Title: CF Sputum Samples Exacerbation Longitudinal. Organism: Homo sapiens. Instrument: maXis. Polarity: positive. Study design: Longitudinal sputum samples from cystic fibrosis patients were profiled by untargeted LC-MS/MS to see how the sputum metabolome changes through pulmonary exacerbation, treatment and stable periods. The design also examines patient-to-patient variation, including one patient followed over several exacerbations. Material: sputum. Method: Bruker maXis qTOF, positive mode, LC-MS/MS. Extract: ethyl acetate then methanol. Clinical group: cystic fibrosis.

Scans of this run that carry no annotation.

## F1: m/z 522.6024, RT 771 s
      m/z intensità
  90.9845         5
 135.0033         6
 158.9644         9
 163.9498         3
 200.9626         3
 242.2806         4
 258.0526         4
 269.9976         3
 274.9285         4
 280.9138         4
 282.3198         4
 284.2895         3
 290.8978         3
 317.9127         6
 319.0386         5
 329.2538         5
 336.1874         5
 336.9505         4
 342.9426         3
 348.0253         5
 361.2812         6
 367.9277         3
 385.1654         3
 465.5249         5
 519.3541         4
 519.4856         4
 520.5339         4
 522.6023       100

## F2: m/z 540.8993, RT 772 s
      m/z intensità
 129.9873        31
 132.9677        15
 132.9884        27
 135.0038        90
 147.9979        24
 150.1337        24
 158.9670        43
 171.9995        30
 197.9747        31
 200.9538       100
 201.9597        18
 202.9934        24
 226.9585        25
 232.9430        17
 247.9329        24
 248.9053        21
 265.9643        18
 270.9730        23
 292.9619        23
 310.9325        20
 336.9271        18
 351.2256        20
 420.8678        20
 439.2451        25
 475.3494        17
 516.5775        33
 538.3509        27
 539.3494        16

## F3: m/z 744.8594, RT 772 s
      m/z intensità
 109.1025        25
 146.9900        25
 158.9656        20
 164.0084        20
 184.0742       100
 200.9546        70
 224.7900        22
 226.9552        86
 250.9630        19
 265.9639        67
 268.9574        26
 270.9806        47
 312.2991        21
 336.9311        78
 337.9286        26
 362.9280        30
 401.9478        31
 404.9222        33
 430.9178        22
 472.9183        21
 515.8964        22
 542.9327        19
 605.5695        38
 606.5395        30
 683.5123        46
 684.5117        19
 709.3860        57
 742.5632        22

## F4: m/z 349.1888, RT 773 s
      m/z intensità
 123.0419        24
 164.9375        34
 218.1176        14
 221.1111        22
 291.1524        16
 349.1837       100

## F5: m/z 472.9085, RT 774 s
      m/z intensità
  97.0999         6
 123.0441        14
 129.9892        19
 135.0064        40
 163.9728        12
 197.9719        16
 200.9521       100
 202.9877        13
 230.9214        15
 243.9349        19
 265.9708        11
 271.9896        21
 341.3670        19
 369.3568        17
 391.0590        17
 416.2830        17
 427.2365        17
 471.3329        33

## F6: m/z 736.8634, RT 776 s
      m/z intensità
 129.9852        19
 150.1264        22
 184.0752       100
 218.9207        23
 226.9518        54
 294.9415        25
 312.9994        22
 314.8718        18
 336.9286        18
 362.9275        19
 398.4413        20
 401.9289        17
 422.9199        19
 430.9191        33
 464.8940        21
 476.8911        20
 496.3520        19
 498.9152        29
 517.2924        21
 533.1232        18
 535.8608        23
 540.8942        21
 566.8840        36
 634.8924        21
 668.8419        21
 680.8674        20
 702.8740        19
 734.5734        34

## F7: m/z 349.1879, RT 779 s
      m/z intensità
 106.9574        19
 177.0077        31
 185.1053        18
 291.1490        23
 347.2090        16
 349.1883       100

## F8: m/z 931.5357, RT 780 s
      m/z intensità
 129.9897        24
 135.0042        31
 158.9649        34
 226.9590        57
 229.7343        27
 265.9708        39
 286.9929        27
 326.0614        32
 336.9249        29
 362.9447        26
 430.9174        26
 471.3313        28
 498.9239        30
 540.9037        29
 558.8281        25
 566.8845        50
 592.1202        27
 597.1772        27
 638.3667        34
 667.5301        24
 689.8862        26
 756.5643        44
 912.1883        29
 928.1615        40
 928.2088        35
 929.1569        29
 929.1985        35
 931.5456       100

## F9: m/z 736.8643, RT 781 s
      m/z intensità
 106.9554        17
 137.0585        19
 158.9661        24
 184.0748       100
 184.1075        18
 200.9485        11
 226.9511        76
 242.9350        13
 310.9149        14
 328.9289        15
 336.9359        13
 338.9701        12
 361.2850        15
 362.9298        22
 395.9148        13
 430.9193        19
 448.9964        16
 465.2244        12
 467.1065        12
 498.9045        20
 522.5987        13
 554.8644        13
 560.8954        21
 594.7673        13
 602.1970        12
 634.8015        14
 634.8886        17
 734.5775        94

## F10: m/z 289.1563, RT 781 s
      m/z intensità
 135.0065        47
 151.1218       100
 191.1680        44
 195.0898        15
 211.1146        28
 229.0923        65
 239.0207        31
 249.0404        36

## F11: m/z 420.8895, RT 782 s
      m/z intensità
 107.9622        34
 129.9920        41
 158.9661        96
 179.1083        31
 200.9569        23
 214.9635        37
 216.9261        56
 217.0813        34
 218.9237        67
 221.1644        41
 226.9541       100
 231.1240         5
 249.1189        23
 283.8904        25
 285.0988        25
 285.1425        25
 293.2140        28
 301.2116        22
 336.9907        19
 348.9243        26
 353.2741        31
 419.2688        35
 419.2939        24

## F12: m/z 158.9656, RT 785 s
      m/z intensità
 106.0640        17
 118.0665        16
 145.0756       100
 146.0850        97

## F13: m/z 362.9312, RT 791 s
      m/z intensità
  90.9777        40
  91.9791         8
 158.9665       100
 159.1262         2
 159.8199         1
 159.9684         7
 168.0782        10
 178.9166         7
 184.0805         9
 186.9266         8
 201.1657        12
 226.0510         7
 226.9540        22
 227.0215         6
 227.9581        10
 228.9567         6
 229.8912         8
 230.0576        13
 230.9577         3
 231.0605        10
 232.0535         6
 240.0556         6
 242.0549         7

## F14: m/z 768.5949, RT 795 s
      m/z intensità
 137.1307        16
 146.9819        55
 158.9637        16
 163.1684        14
 164.0107        18
 184.0748       100
 185.0701        14
 226.9522        16
 480.8499        15
 518.2162        16
 563.5518        25
 585.5392        14
 586.5256        21
 612.8367        18
 627.5430        37
 628.5411        22
 628.5941        15
 629.2628        18
 630.7615        14
 636.7436        15
 674.7417        15
 707.5112        15
 708.5005        17
 709.5181        68
 710.5168        21
 725.5056        15
 766.5787        31
 768.5935        74

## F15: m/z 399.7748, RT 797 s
      m/z intensità
 163.0185        20
 170.9400        21
 188.9205        49
 194.9388        22
 206.9340        32
 214.9218        23
 232.9274        27
 250.9365        27
 254.9291        19
 283.2592        24
 295.1978        40
 311.9053        28
 313.2123        54
 317.2140        19
 318.8801        22
 321.2133        73
 331.2182       100
 332.0331        19
 332.8952        22
 333.2200        18
 336.8907        26
 339.2238        80
 340.2190        24
 341.2327        20
 354.8992        21
 357.2384        20
 358.2430        20
 379.7862        36

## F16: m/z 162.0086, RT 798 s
      m/z intensità
 102.0143        44
 113.1515         6
 116.9292        55
 117.0631        49
 117.9757        48
 118.0622        53
 120.9514        53
 121.0916        48
 122.0219        41
 123.9465        36
 124.0174        44
 134.0986       100
 134.9421        47
 135.1031        94
 138.9686        40
 140.9586        22
 144.9582        35
 147.0913        40
 148.1125        89
 158.9706        44

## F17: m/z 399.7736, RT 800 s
      m/z intensità
 181.0267        17
 188.9197        19
 242.1416        14
 250.9473        21
 256.8998        15
 298.1522        14
 299.1909        18
 304.1685        20
 307.9078        15
 313.2082        28
 319.8939        15
 320.8748        14
 321.2187        29
 324.8707        16
 331.2157        27
 332.2230        16
 336.8882        16
 338.4171        15
 339.2237       100
 340.2249        38
 342.8652        15
 344.8803        18
 346.2973        18
 356.9591        17
 357.2281        35
 360.8463        15
 386.8827        15
 396.8737        15

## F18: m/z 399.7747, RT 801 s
      m/z intensità
 188.9209        51
 206.9310        33
 273.9592        28
 295.1972        66
 296.2973        28
 313.2059        65
 314.2099        45
 318.8836        33
 320.8612        28
 321.2152        40
 322.2218        34
 325.8931        27
 331.2189        88
 333.8760        28
 334.9078        46
 336.8799        38
 337.2101        46
 339.2256       100
 339.8999        27
 354.9097        28
 356.8839        31
 357.2327        30
 361.8792        31
 368.9018        28
 379.7716        27
 381.2322        28
 388.8268        28
 389.2625        27

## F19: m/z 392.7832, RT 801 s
      m/z intensità
 162.9473        39
 165.1011        37
 214.9243        52
 250.9302        41
 274.9174        40
 276.8870        39
 282.9221        40
 292.9687        40
 295.1957        78
 307.9043        41
 313.2045        91
 319.1914        48
 321.2113       100
 325.8716        44
 327.8995        45
 330.9424        48
 331.2137        49
 332.2216        43
 337.8937        39
 339.0910        37
 346.4195        51
 350.2193        50
 352.8985        52
 371.2525        37
 372.7799        65
 374.9892        37
 381.2802        71
 381.3634        39

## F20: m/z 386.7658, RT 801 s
      m/z intensità
 135.9748        30
 188.9173        42
 194.9425        29
 214.9175        41
 232.9307        64
 250.9409        65
 274.9450        26
 275.2057        29
 294.3636        27
 295.1973        85
 308.8759        31
 313.2090        91
 314.2200        26
 320.8505        27
 321.3962        29
 323.8950        29
 327.3894        30
 331.2193       100
 331.3879        29
 335.8729        30
 342.2059        32
 346.8880        29
 350.9124        27
 352.8663        26
 354.2532        31
 354.3544        27
 361.8754        28
 362.8642        36

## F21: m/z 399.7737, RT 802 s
      m/z intensità
 214.9155        19
 262.9286        20
 288.8647        19
 295.1958        18
 295.8611        21
 299.9039        19
 308.9144        18
 313.2079        67
 319.1973        21
 321.2091        52
 321.8673        19
 323.9236        20
 331.2227        56
 331.8554        18
 332.8387        17
 336.8907        33
 337.8608        17
 337.9188        18
 338.9193        20
 339.2231       100
 340.2274        24
 354.8907        38
 356.2188        18
 360.1851        20
 366.9015        20
 370.8940        19
 380.8725        19
 397.0125        19

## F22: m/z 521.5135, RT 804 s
      m/z intensità
 350.8974        58
 395.0401        89
 412.8610        57
 415.8365        65
 420.2841        59
 424.3126        70
 425.1575        88
 426.3607        77
 430.8393        66
 431.4799        57
 439.8209        68
 442.4901       100
 447.9933        58
 451.4940        82
 451.8432        68
 453.8422        57
 467.8380        68
 471.8629        57
 472.8231        57
 475.7183        59
 476.8128        66
 480.1519        58
 480.4875        61
 498.5003        77
 498.9838        72
 501.1967        66
 507.4999        65
 508.4990        66

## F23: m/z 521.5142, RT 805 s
      m/z intensità
 264.2678        42
 282.9187        41
 291.1864        45
 350.8825        43
 371.2870        46
 386.4733        45
 404.9870        41
 408.7646        51
 408.8250        39
 412.4950        45
 416.7989        53
 422.8775        40
 424.4711        39
 429.7990        45
 438.8448        39
 442.4874        50
 442.9987        46
 451.4967        52
 452.8451        39
 453.9926        44
 458.8461        46
 465.8311        51
 465.9439        48
 491.2838        55
 493.9208        47
 498.5001       100
 507.5083        42
 509.9901        43

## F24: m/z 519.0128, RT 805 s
      m/z intensità
 184.0778        39
 209.0550        37
 300.9284        39
 312.1479        41
 379.9384        40
 385.4513        39
 389.8124        35
 395.4861        51
 406.8636        39
 415.3577        38
 417.8478        54
 419.9048        39
 420.8392        35
 424.4703        44
 434.8558        43
 438.8490        38
 441.7597        37
 442.4878       100
 451.3526        41
 452.3298        44
 455.3152        37
 458.8419        40
 472.3386        53
 493.7129        78
 498.5048        45
 504.9508        52
 507.5049        67
 508.0009        36

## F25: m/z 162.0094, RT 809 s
      m/z intensità
  97.9903        69
  98.9620        58
 104.0100        85
 104.0547        78
 108.0821        87
 115.9804        56
 116.9318        66
 120.0786        55
 120.9536        59
 121.0894        54
 122.0197        62
 122.9492        60
 124.9745        57
 130.0828        57
 131.0629        49
 133.9794       100
 134.0953        76
 134.9429        62
 135.1055        55
 138.9358        57
 138.9522        58
 140.9558        62
 142.9904        55
 146.0817        56
 147.0865        63
 149.1186        51
 154.9513        45
 158.9832        58

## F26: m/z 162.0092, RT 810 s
      m/z intensità
  96.9764        41
  97.9903        52
 106.9648        61
 115.0563        51
 115.9696        61
 116.0061        56
 116.9791        43
 118.9353        63
 119.0547        29
 120.0775        41
 120.9580        30
 122.0615        45
 124.9767        50
 130.9741        47
 131.9850        47
 132.8989        34
 133.9802        64
 134.0957        53
 134.9441        47
 135.1074       100
 136.9559        42
 140.9597        49
 142.9585        48
 148.0802        57
 148.1117        29
 149.1234        62
 152.9512        38
 158.9731        47

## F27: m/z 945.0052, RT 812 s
      m/z intensità
 158.9681        36
 183.7863         9
 208.2271        23
 602.9494        46
 736.2702        35
 778.8331        32
 788.7117        21
 795.7530        36
 797.1684        35
 799.6877        29
 801.7545        21
 805.6645        24
 807.7956        31
 840.6474        39
 860.7020        37
 869.5117        19
 886.5841        16
 921.2570        24
 928.5867        29
 940.9692        39
 944.9974       100

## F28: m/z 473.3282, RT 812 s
      m/z intensità
 150.0094        27
 160.0061        23
 185.1243        23
 200.0596        27
 202.0609        26
 218.0706        23
 242.9102        27
 267.1113        26
 270.1219        22
 339.3293        25
 339.8537        30
 341.8231        27
 355.9033        30
 356.3653        33
 359.8452        37
 361.3380        26
 388.3560        25
 389.8831        38
 389.9932        24
 397.4726        35
 403.8824        26
 404.8549        25
 412.3657        40
 413.8138        34
 421.8523        27
 442.3581        26
 444.8018        27
 473.3227       100

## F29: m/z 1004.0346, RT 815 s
      m/z intensità
  84.9102        32
 792.1864        25
 814.1772        30
 824.1282        21
 826.6097        11
 848.0786        19
 850.1548        23
 858.6247        20
 883.6533        17
 905.6243        20
 944.0038       100
 944.1770        17
 945.0364        39
 946.0309        23
 950.9220         5
 977.5507        22

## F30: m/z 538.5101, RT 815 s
      m/z intensità
 136.0607        34
 299.8729        29
 368.2560        29
 387.1215        31
 401.0237        36
 403.3026        39
 421.0270        31
 424.4748        43
 424.9728        31
 427.1254        35
 432.4436        30
 433.4914        29
 435.8107        30
 447.8163        32
 451.4960        88
 451.9929        32
 461.8651        34
 474.7985        34
 476.8041        29
 477.0041        33
 480.4881        53
 480.5357        47
 489.4962        48
 492.8245        30
 498.5031        55
 507.3642        34
 507.5077       100
 508.0045        30

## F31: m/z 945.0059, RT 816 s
      m/z intensità
 366.0291        57
 582.8009        40
 596.7687        32
 603.7560        31
 742.5043        30
 759.6906        45
 765.6705        27
 800.6673        36
 833.2834        58
 835.6520        25
 840.7167        23
 868.5906        17
 913.2525        53
 922.1573        13
 927.3136        46
 927.4651        36
 941.4821        29
 945.0084       100

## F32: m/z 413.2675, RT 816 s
      m/z intensità
 207.0999        22
 254.0655        24
 269.8832        22
 277.9562        21
 281.1807        23
 309.8035        22
 310.9168        54
 311.8983        23
 314.8541        31
 316.8549        35
 317.1999        23
 323.3794        21
 327.8829        22
 332.8800        32
 334.8654        66
 336.8648        27
 340.3602        24
 350.8841        35
 352.8755        58
 354.8950        22
 368.8867        38
 370.8892       100
 370.9206        25
 371.1835        25
 372.8969        33
 374.0032        21
 381.8222        23
 391.8859        22

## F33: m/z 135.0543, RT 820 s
      m/z intensità
  94.0685        31
  97.9942        42
 104.0080        25
 106.0640        31
 116.0554        25
 116.9332        65
 117.9347        31
 120.0830       100
 121.0905        87
 122.0967        19

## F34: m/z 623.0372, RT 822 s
      m/z intensità
 252.1151        24
 314.9531        25
 331.9533        21
 370.3711        30
 373.9878        32
 410.8435        20
 411.9778        22
 413.9757        31
 414.9846        23
 477.9869        25
 478.0174        20
 484.7769        21
 487.7391        26
 494.0092        24
 502.8109        36
 513.0914        27
 522.7794        27
 523.3120        27
 523.7537        22
 526.8006        22
 540.0075        54
 545.3468        23
 560.7728        23
 565.9642        30
 566.3005        29
 580.2285        28
 594.2773        21
 623.0435       100

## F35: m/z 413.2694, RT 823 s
      m/z intensità
 274.8955        35
 278.8661        38
 290.3278        34
 292.9113        48
 293.9081        33
 304.8527        42
 314.8632        61
 317.8650        50
 318.9035        31
 321.8673        34
 326.8963        39
 327.8849        31
 330.9098        39
 335.8700        48
 336.8555        34
 336.8811        38
 350.8814        72
 352.8794       100
 353.8788        36
 354.8851        36
 367.8628        40
 368.8907        46
 369.8465        40
 370.8816        72
 371.8767        57
 374.8677        43
 389.8884        39
 403.2507        35

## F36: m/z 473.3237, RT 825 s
      m/z intensità
 200.0613        12
 201.0625        17
 212.2555        14
 269.9322        22
 307.8415        15
 330.9062        15
 334.1543        19
 342.8284        17
 353.8750        15
 358.2952        18
 370.8878        16
 374.0032        18
 378.3651        14
 383.0443        21
 396.8896        17
 398.8520        13
 399.0176        23
 412.3334        24
 412.8751        20
 413.2674        14
 414.8653        14
 428.8588        18
 433.8354        22
 438.0072        18
 442.3497        15
 449.2072        13
 464.7910        13
 473.3226       100

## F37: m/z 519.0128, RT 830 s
      m/z intensità
 212.1482        37
 340.3970        41
 348.9392        44
 354.8866        36
 365.9415        36
 368.8903        40
 378.3535        44
 385.8812        48
 399.1050        66
 401.3705        45
 412.8670        40
 426.4511        42
 433.4853        40
 442.5088        45
 447.8374        42
 447.8711        49
 451.4957       100
 453.8761        41
 457.8150        60
 458.3219        43
 461.8181        41
 476.3393        43
 479.8510        43
 480.4893        40
 489.2655        62
 489.8467        47
 493.2399        41
 507.5132        43

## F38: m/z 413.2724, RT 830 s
      m/z intensità
 117.9973        24
 143.0023        23
 179.9670        28
 244.8890        22
 265.1470        25
 267.8990        26
 274.8984        26
 292.9119        47
 293.8550        25
 301.8730        22
 310.9228        30
 314.8572        42
 316.8506        29
 328.9304        26
 332.8702        26
 334.8654        41
 341.8673        25
 342.2538        25
 342.8910        22
 343.3961        23
 350.8772        91
 351.3487        34
 352.8806        51
 361.8337        23
 368.8900        63
 370.8838       100
 388.8872        54
 389.8989        28

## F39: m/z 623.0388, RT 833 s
      m/z intensità
 272.8995        16
 287.9657        17
 288.9087        18
 294.8008        18
 302.9099        20
 308.7185        29
 331.9460        22
 345.1132        16
 352.9359        17
 415.9768        20
 446.8819        15
 465.1085        28
 467.8638        16
 474.8766        22
 477.8259        22
 478.4178        18
 508.7458        20
 508.7907        21
 519.0956        17
 525.7003        20
 540.0091        88
 542.0056        16
 542.3207        18
 566.8121        16
 590.2621        21
 594.4519        16
 602.0212        20
 623.0327       100

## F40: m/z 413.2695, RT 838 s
      m/z intensità
 188.0084        48
 189.0167        39
 214.9255        37
 234.9185        39
 288.3474        43
 290.9164        40
 292.9069        36
 300.8904        35
 310.9314        42
 311.3853        37
 316.8577        71
 330.8664        35
 334.8649        66
 336.8638        37
 340.9112        36
 351.0391        38
 352.8770       100
 356.8914        37
 356.9178        40
 357.0193        36
 361.3720        37
 364.8801        39
 367.3591        40
 368.8929        37
 370.1681        41
 370.8839        81
 373.3531        38
 375.8677        51

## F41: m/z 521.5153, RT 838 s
      m/z intensità
 270.9206        32
 358.9623        42
 385.9946        41
 390.8229        45
 395.9861        33
 405.8650        34
 408.8250        37
 409.3322        32
 410.7910        29
 425.8381        34
 442.4946        41
 443.0448        40
 444.1136        49
 451.4924       100
 451.9955        35
 454.7584        28
 468.7792        39
 472.8145        29
 480.4881        58
 483.2050        36
 493.8014        33
 497.8696        29
 498.4974        68
 498.8604        33
 498.9908        46
 507.4945        31
 509.5003        42
 518.8099        33

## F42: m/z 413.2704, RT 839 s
      m/z intensità
 115.9568        37
 240.8766        38
 256.8895        39
 288.8986        38
 294.9033        49
 301.1529        44
 302.8918        36
 310.8448        48
 310.9105        37
 312.9171        39
 313.9085        37
 316.1693        37
 316.8539        65
 324.3214        47
 330.9062        38
 334.8646        97
 336.3736        45
 337.8484        36
 350.9049        43
 352.3529        41
 352.8777       100
 354.8678        70
 358.0015        41
 359.8679        38
 368.1949        57
 368.8901        73
 370.8873        68
 388.8954        70

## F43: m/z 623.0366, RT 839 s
      m/z intensità
 212.9083        19
 337.2063        15
 338.9261        15
 344.9986        19
 354.9540        20
 392.8439        19
 410.8556        14
 420.7984        14
 420.9780        23
 431.1740        21
 443.8411        23
 450.7989        15
 460.7879        27
 466.8055        20
 477.9985        16
 478.9989        14
 500.3461        26
 505.7472        24
 511.6903        21
 521.7834        15
 534.7925        19
 536.8195        17
 539.6406        15
 539.9948        34
 541.0032        16
 558.0268        41
 596.9487        15
 623.0416       100

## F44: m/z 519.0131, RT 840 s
      m/z intensità
 277.8998        60
 279.1221        58
 347.2164        53
 348.9764        57
 374.8620        51
 388.9040        49
 394.3522        53
 394.8740        57
 404.4825        48
 416.8395        54
 424.4905        57
 427.3434        48
 429.8237        55
 432.8079        56
 442.4886        74
 443.8159        49
 451.5037        60
 454.8367        54
 461.2964        46
 469.8246        46
 470.4978        57
 477.8129        46
 480.9808        68
 491.3146        52
 496.1570        49
 498.4937        83
 499.0115        56
 507.5067       100
